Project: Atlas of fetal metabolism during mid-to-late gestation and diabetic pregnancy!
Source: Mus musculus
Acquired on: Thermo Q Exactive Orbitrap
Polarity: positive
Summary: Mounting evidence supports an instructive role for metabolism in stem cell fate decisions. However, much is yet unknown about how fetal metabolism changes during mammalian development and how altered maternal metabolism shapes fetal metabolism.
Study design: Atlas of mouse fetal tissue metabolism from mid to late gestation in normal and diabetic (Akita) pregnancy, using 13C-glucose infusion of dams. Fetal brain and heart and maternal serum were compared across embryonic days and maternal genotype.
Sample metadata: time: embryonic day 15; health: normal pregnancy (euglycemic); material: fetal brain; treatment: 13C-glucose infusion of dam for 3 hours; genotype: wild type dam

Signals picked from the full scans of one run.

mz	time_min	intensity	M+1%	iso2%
326.3232	2.10	5.0e4	-	-
151.0959	2.16	1.8e5	-	-
462.2953	2.16	1.1e5	-	-
125.0706	2.16	1.1e5	-	-
258.1688	2.16	4.6e4	-	-
432.2357	2.16	4.2e4	-	-
154.0437	2.16	3.9e4	-	-
168.1223	2.21	1.3e5	-	-
130.0858	2.21	1.1e5	-	-
190.0491	2.21	5.0e4	-	-
173.1278	2.26	1.6e5	-	-
208.1535	2.26	1.5e5	-	-
282.2422	2.26	7.4e4	-	-
100.0757	2.26	6.6e4	-	-
132.1014	2.26	3.6e4	-	-
377.3436	2.26	3.3e4	-	-
282.3998	2.32	1.2e5	-	-
146.0716	2.32	8.2e4	-	-
212.0831	2.32	7.6e4	-	-
579.3659	2.32	7.4e4	-	-
212.1047	2.32	7.2e4	-	-
134.0806	2.32	5.0e4	-	-
194.0750	2.32	4.5e4	-	-
301.1052	2.32	4.5e4	-	-
810.5262	2.32	3.5e4	-	-
152.0466	2.37	1.1e5	-	-
136.0611	2.37	1.0e5	-	-
86.0603	2.37	8.4e4	-	-
509.1822	2.37	8.1e4	25	-
120.0553	2.37	6.1e4	-	-
145.0683	2.37	3.9e4	-	-
223.1165	2.37	3.5e4	-	-
174.0213	2.37	3.3e4	-	-
155.0808	2.43	4.2e4	-	-
391.2822	2.43	3.7e4	-	-
246.1325	2.43	3.4e4	-	-
233.1487	2.43	3.2e4	-	-
214.2520	2.43	2.2e4	-	-
102.0550	2.48	6.2e4	-	-
161.0914	2.48	4.6e4	-	-
146.9797	2.53	1.5e5	-	-
123.0395	2.53	1.2e5	-	-
404.3250	2.53	8.9e4	-	-
124.0521	2.53	6.2e4	-	-
123.0499	2.53	5.6e4	-	-
123.0610	2.53	3.2e4	-	-
160.0961	2.58	1.3e5	-	-
150.0577	2.58	7.3e4	-	-
159.1121	2.58	6.0e4	-	-
127.0498	2.58	5.5e4	-	-
120.0652	2.58	5.3e4	-	-
150.0379	2.58	4.7e4	-	-
203.1826	2.58	3.1e4	-	-
609.3424	2.58	3.1e4	-	-
259.1640	2.58	3.0e4	-	-
141.1129	2.58	2.2e4	-	-
192.1223	2.58	1.7e4	-	-
234.1326	2.64	1.2e5	-	-
170.0917	2.64	5.6e4	-	-
123.0504	2.64	5.5e4	-	-
154.0491	2.64	5.3e4	-	-
123.0909	2.64	5.2e4	-	-
188.0911	2.64	3.8e4	-	-
344.1803	2.64	2.1e4	-	-
123.0695	2.69	9.4e4	-	-
147.0758	2.69	6.6e4	-	-
157.0853	2.69	2.4e4	-	-
225.1336	2.69	1.6e4	-	-
146.0264	2.74	1.6e5	-	-
380.0850	2.74	5.7e4	-	-
316.1602	2.74	3.1e4	-	-
123.0641	2.74	1.9e4	-	-
144.0649	2.80	2.1e5	-	-
212.0587	2.80	9.9e4	-	-
189.1226	2.80	6.3e4	-	-
262.0227	2.80	5.0e4	-	-
212.1357	2.80	3.2e4	-	-
282.2475	2.80	2.6e4	-	-
210.1339	2.80	2.3e4	-	-
142.0857	2.85	4.7e4	-	-
212.1157	2.85	3.4e4	-	-
232.1130	2.85	3.1e4	-	-
212.0694	2.85	2.6e4	-	-
115.0500	2.85	2.3e4	-	-
279.1327	2.85	2.0e4	-	-
269.1595	2.85	1.8e4	-	-
212.1754	2.90	6.4e4	-	-
219.0177	2.90	3.4e4	-	-
251.0534	2.90	2.3e4	-	-
85.0278	2.90	2.0e4	-	-
243.1362	2.90	1.8e4	-	-
164.0369	2.90	1.7e4	-	-
269.1483	2.90	1.5e4	-	-
415.2093	2.90	1.4e4	-	-
150.0543	2.96	7.7e4	-	-
240.1009	2.96	5.3e4	-	-
154.0603	2.96	3.3e4	-	-
304.2983	2.96	3.2e4	-	-
90.0549	2.96	1.9e4	-	-
186.1230	2.96	1.8e4	-	-
252.0473	2.96	1.7e4	-	-
286.1019	3.01	1.1e5	-	-
169.0601	3.01	8.1e4	-	-
212.1037	3.01	6.6e4	-	-
219.1329	3.01	5.9e4	-	-
309.3247	3.01	4.9e4	-	-
377.1437	3.01	3.7e4	-	-
462.1493	3.01	3.6e4	-	-
170.0805	3.01	3.2e4	-	-
254.1009	3.01	2.5e4	-	-
148.0332	3.01	2.4e4	-	-
212.0538	3.01	2.2e4	-	-
128.9531	3.01	2.1e4	-	-
233.1503	3.01	2.0e4	-	-
256.0579	3.06	2.8e4	-	-
168.1012	3.06	2.8e4	-	-
232.1655	3.06	2.4e4	-	-
206.0660	3.06	2.4e4	-	-
316.1490	3.06	1.5e4	-	-
283.1023	3.11	1.9e5	15	-
276.1792	3.11	1.7e5	19	-
206.0803	3.11	1.4e5	11	-
151.0608	3.11	1.1e5	-	-
220.2021	3.11	6.8e4	-	-
165.0855	3.11	6.4e4	-	-
220.0955	3.11	4.9e4	-	-
178.0524	3.11	4.8e4	-	-
148.1326	3.11	4.6e4	-	-
212.0738	3.11	4.1e4	-	-
229.0810	3.11	3.5e4	-	-
232.1413	3.11	3.0e4	-	-
260.1594	3.11	2.7e4	-	-
223.1069	3.11	2.6e4	-	-
305.0840	3.11	1.9e4	-	-
215.1018	3.11	1.9e4	-	-
180.0865	3.11	1.7e4	-	-
117.0544	3.11	1.6e4	-	-
129.0655	3.11	1.5e4	-	-
215.1632	3.11	1.3e4	-	-
136.0752	3.11	1.2e4	-	-
220.0792	3.17	1.2e5	-	-
312.1286	3.17	9.3e4	-	-
390.2213	3.17	4.4e4	-	-
224.0906	3.17	3.3e4	-	-
220.1346	3.17	3.0e4	-	-
157.0965	3.17	2.5e4	-	-
221.1561	3.17	1.4e4	-	-
220.1313	3.22	4.5e4	-	-
164.0911	3.22	1.8e4	-	-
274.1636	3.22	1.7e4	-	-
262.1426	3.22	1.4e4	-	-
225.0894	3.22	1.4e4	-	-
405.1978	3.22	1.3e4	-	-
168.0955	3.22	1.2e4	-	-
461.2082	3.27	1.7e5	22	-
453.1854	3.27	1.4e5	18	-
246.1132	3.27	1.2e5	-	-
113.0344	3.27	5.1e4	-	-
217.0813	3.27	4.7e4	-	-
324.1830	3.27	4.3e4	-	-
245.1170	3.27	2.8e4	-	-
305.1227	3.27	2.3e4	-	-
253.0921	3.27	2.0e4	-	-
149.1166	3.27	1.6e4	-	-
244.2622	3.27	1.5e4	-	-
193.0011	3.27	1.4e4	-	-
171.0994	3.27	1.3e4	-	-
230.0839	3.27	1.1e4	-	-
258.0725	3.32	1.6e5	9	10
220.1526	3.32	1.6e5	-	-
220.1081	3.32	1.5e5	-	-
281.2936	3.32	4.7e4	-	-
220.0913	3.32	4.1e4	-	-
479.1896	3.32	3.5e4	-	-
74.0604	3.32	2.6e4	-	-
346.0716	3.32	2.6e4	-	-
323.0937	3.32	2.4e4	-	-
227.1014	3.32	1.7e4	-	-
480.2295	3.32	1.5e4	-	-
145.0966	3.32	1.3e4	-	-
370.2320	3.32	1.2e4	-	-
220.2057	3.38	6.4e4	-	-
150.1118	3.38	5.5e4	-	-
220.1620	3.38	4.0e4	-	-
264.0805	3.38	3.6e4	-	-
212.1780	3.38	3.2e4	-	-
154.9895	3.38	2.3e4	-	-
191.1019	3.38	1.4e4	-	-
268.0964	3.38	1.3e4	-	-
265.1745	3.38	1.3e4	-	-
229.1983	3.38	1.2e4	-	-
187.0957	3.38	1.1e4	-	-
242.0890	3.38	1.1e4	-	-
279.0922	3.38	1.1e4	-	-
148.0962	3.38	1.0e4	-	-
184.0960	3.43	1.2e5	11	-
220.0298	3.43	8.3e4	-	-
256.1168	3.43	2.1e4	-	-
434.0364	3.43	2.0e4	-	-
297.1583	3.43	1.2e4	-	-
271.1127	3.43	1.2e4	-	-
220.1058	3.48	1.5e5	-	-
324.0898	3.48	8.2e4	-	-
221.1144	3.48	6.9e4	-	-
220.1025	3.48	6.0e4	-	-
134.0717	3.48	5.9e4	-	-
203.1099	3.48	2.9e4	-	-
173.0800	3.48	2.4e4	-	-
427.1531	3.48	2.0e4	-	-
175.1071	3.48	1.6e4	-	-
469.1942	3.48	1.5e4	-	-
143.0697	3.48	1.2e4	-	-
240.1693	3.48	1.0e4	-	-
114.0548	3.54	1.8e5	-	-
245.1483	3.54	1.3e5	13	-
90.0552	3.54	8.2e4	-	-
242.1116	3.54	7.3e4	-	-
139.0496	3.54	6.7e4	-	-
245.0942	3.54	6.6e4	-	-
342.2004	3.54	4.6e4	-	-
135.0751	3.54	4.4e4	-	-
220.0706	3.54	3.8e4	-	-
220.1598	3.54	3.6e4	-	-
98.0230	3.54	2.9e4	-	-
235.1166	3.54	2.9e4	-	-
182.0474	3.54	2.7e4	-	-
232.1167	3.54	2.5e4	-	-
173.0914	3.54	2.1e4	-	-
214.0678	3.54	1.9e4	-	-
314.0901	3.54	1.4e4	-	-
438.3766	3.54	1.1e4	-	-
220.0826	3.59	1.4e5	9	-
182.0553	3.59	6.3e4	-	-
195.0959	3.59	4.7e4	-	-
126.0658	3.59	3.4e4	-	-
220.1487	3.59	3.4e4	-	-
218.1015	3.59	3.2e4	-	-
238.0698	3.59	3.1e4	-	-
257.1116	3.59	2.4e4	-	-
276.1252	3.59	2.1e4	-	-
81.0450	3.59	1.7e4	-	-
169.0853	3.59	1.4e4	-	-
192.0858	3.64	1.5e5	18	9
171.0756	3.64	9.6e4	-	-
174.0753	3.64	4.6e4	-	-
185.0584	3.64	4.1e4	-	-
126.0216	3.64	3.4e4	-	-
200.0911	3.64	3.2e4	-	-
234.9813	3.64	2.6e4	-	-
246.1438	3.64	1.9e4	-	-
226.1061	3.64	1.5e4	-	-
231.1230	3.64	1.2e4	-	-
168.0317	3.70	2.1e5	6	13
190.0137	3.70	5.3e4	-	-
211.9954	3.70	4.4e4	-	-
423.0819	3.70	2.9e4	-	-
346.1592	3.70	2.3e4	-	-
221.1477	3.70	2.2e4	-	-
156.0648	3.70	2.1e4	-	-
271.0913	3.70	2.0e4	-	-
124.0390	3.70	1.8e4	-	-
355.1705	3.70	1.8e4	-	-
246.0966	3.70	1.6e4	-	-
252.0887	3.70	1.5e4	-	-
139.0418	3.70	1.5e4	-	-
200.1638	3.70	1.2e4	-	-
288.1428	3.70	1.1e4	-	-
215.1381	3.75	9.1e4	-	-
258.1687	3.75	4.3e4	-	-
401.1002	3.75	3.4e4	-	-
230.1569	3.75	1.9e4	-	-
333.1751	3.80	9.7e4	-	-
114.0801	3.80	5.6e4	-	-
146.1170	3.80	4.3e4	-	-
114.0335	3.80	4.3e4	-	-
115.0863	3.80	4.3e4	-	-
114.0983	3.80	3.4e4	-	-
166.0550	3.80	2.8e4	-	-
158.0957	3.80	2.5e4	-	-
371.1656	3.80	1.9e4	-	-
141.0652	3.85	1.7e5	-	-
220.1439	3.85	1.1e5	-	-
325.1522	3.85	1.0e5	-	-
152.0370	3.85	6.8e4	-	-
115.0630	3.85	6.4e4	-	-
136.0477	3.85	4.6e4	-	-
276.1944	3.85	4.3e4	-	-
186.0752	3.85	4.2e4	-	-
228.2675	3.85	4.2e4	-	-
227.1238	3.85	4.2e4	-	-
103.0537	3.85	4.0e4	-	-
352.1219	3.85	2.5e4	-	-
180.0319	3.85	2.4e4	-	-
210.1329	3.85	1.9e4	-	-
262.1917	3.85	1.9e4	-	-
208.0631	3.85	1.9e4	-	-
254.1220	3.85	1.8e4	-	-
189.1478	3.85	1.7e4	-	-
236.1117	3.85	1.7e4	-	-
416.0261	3.85	1.5e4	-	-
384.2190	3.85	1.2e4	-	-
314.1778	3.85	1.1e4	-	-
385.1948	3.91	1.9e5	18	-
166.0280	3.91	1.9e5	15	-
114.0788	3.91	6.1e4	-	-
166.0991	3.91	5.4e4	-	-
149.0801	3.91	4.2e4	-	-
152.0561	3.91	4.2e4	-	-
355.0913	3.91	4.1e4	-	-
212.0779	3.91	2.8e4	-	-
278.1858	3.91	2.3e4	-	-
302.3038	3.91	2.2e4	-	-
410.1723	3.91	2.1e4	-	-
138.0544	3.91	2.0e4	-	-
294.1531	3.91	1.9e4	-	-
178.0349	3.91	1.8e4	-	-
300.2881	3.91	1.7e4	-	-
290.2674	3.91	1.7e4	-	-
297.1433	3.91	1.6e4	-	-
489.1684	3.91	1.5e4	-	-
404.2159	3.96	1.7e5	24	8
228.2311	3.96	1.5e5	18	-
212.0836	3.96	1.2e5	-	-
103.0542	3.96	1.1e5	-	-
188.0672	3.96	1.0e5	-	-
149.0591	3.96	9.8e4	-	-
210.0493	3.96	9.6e4	-	-
413.1216	3.96	9.3e4	-	-
181.0519	3.96	7.7e4	-	-
190.0855	3.96	6.7e4	-	-
212.0567	3.96	5.7e4	-	-
207.1122	3.96	5.0e4	-	-
244.0623	3.96	4.0e4	-	-
326.1442	3.96	3.9e4	-	-
77.0382	3.96	3.8e4	-	-
333.1098	3.96	3.4e4	-	-
144.0802	3.96	3.1e4	-	-
91.0537	3.96	3.1e4	-	-
107.0490	3.96	2.7e4	-	-
447.3558	3.96	2.5e4	-	-
158.1388	3.96	2.0e4	-	-
169.1328	3.96	1.9e4	-	-
99.0553	3.96	1.7e4	-	-
231.0964	3.96	1.7e4	-	-
237.0858	3.96	1.6e4	-	-
357.1639	3.96	1.6e4	-	-
121.0775	3.96	1.4e4	-	-
167.0829	4.01	1.5e5	-	-
212.0858	4.01	1.1e5	-	-
118.0649	4.01	7.5e4	-	-
166.1141	4.01	7.0e4	-	-
131.0487	4.01	6.5e4	-	-
382.1984	4.01	5.6e4	-	-
336.1901	4.01	4.5e4	-	-
195.0871	4.01	3.8e4	-	-
472.1790	4.01	3.7e4	-	-
120.0958	4.01	3.3e4	-	-
212.0514	4.01	3.0e4	-	-
324.1271	4.01	2.8e4	-	-
180.1011	4.01	2.6e4	-	-
120.0457	4.01	2.6e4	-	-
346.1304	4.01	2.4e4	-	-
548.2936	4.01	2.4e4	-	-
421.1356	4.01	2.2e4	-	-
327.1534	4.01	2.0e4	-	-
652.3730	4.01	1.3e4	-	-
169.0851	4.01	1.2e4	-	-
166.1064	4.06	1.7e5	-	-
166.1434	4.06	1.3e5	-	-
227.1378	4.06	5.5e4	-	-
212.1349	4.06	3.3e4	-	-
437.1677	4.06	3.1e4	-	-
115.0581	4.06	3.0e4	-	-
114.0343	4.06	2.8e4	-	-
193.1328	4.06	2.8e4	-	-
248.0627	4.06	2.6e4	-	-
339.1395	4.06	2.5e4	-	-
154.9896	4.06	2.3e4	-	-
624.2080	4.06	2.2e4	-	-
148.1326	4.06	1.8e4	-	-
172.1091	4.06	1.5e4	-	-
478.2521	4.06	1.4e4	-	-
274.2726	4.06	1.1e4	-	-
229.1535	4.12	1.3e5	-	-
184.1171	4.12	9.9e4	-	-
212.1077	4.12	3.5e4	-	-
330.0579	4.12	3.5e4	-	-
380.1894	4.12	2.7e4	-	-
329.0825	4.12	2.5e4	-	-
150.0756	4.12	2.3e4	-	-
302.1581	4.12	2.2e4	-	-
120.0653	4.17	7.5e4	-	-
189.0724	4.17	5.3e4	-	-
478.1441	4.17	4.4e4	-	-
245.0756	4.17	3.8e4	-	-
274.1747	4.17	2.1e4	-	-
201.1226	4.17	2.1e4	-	-
164.0368	4.17	2.0e4	-	-
414.1250	4.17	1.9e4	-	-
322.1047	4.17	1.9e4	-	-
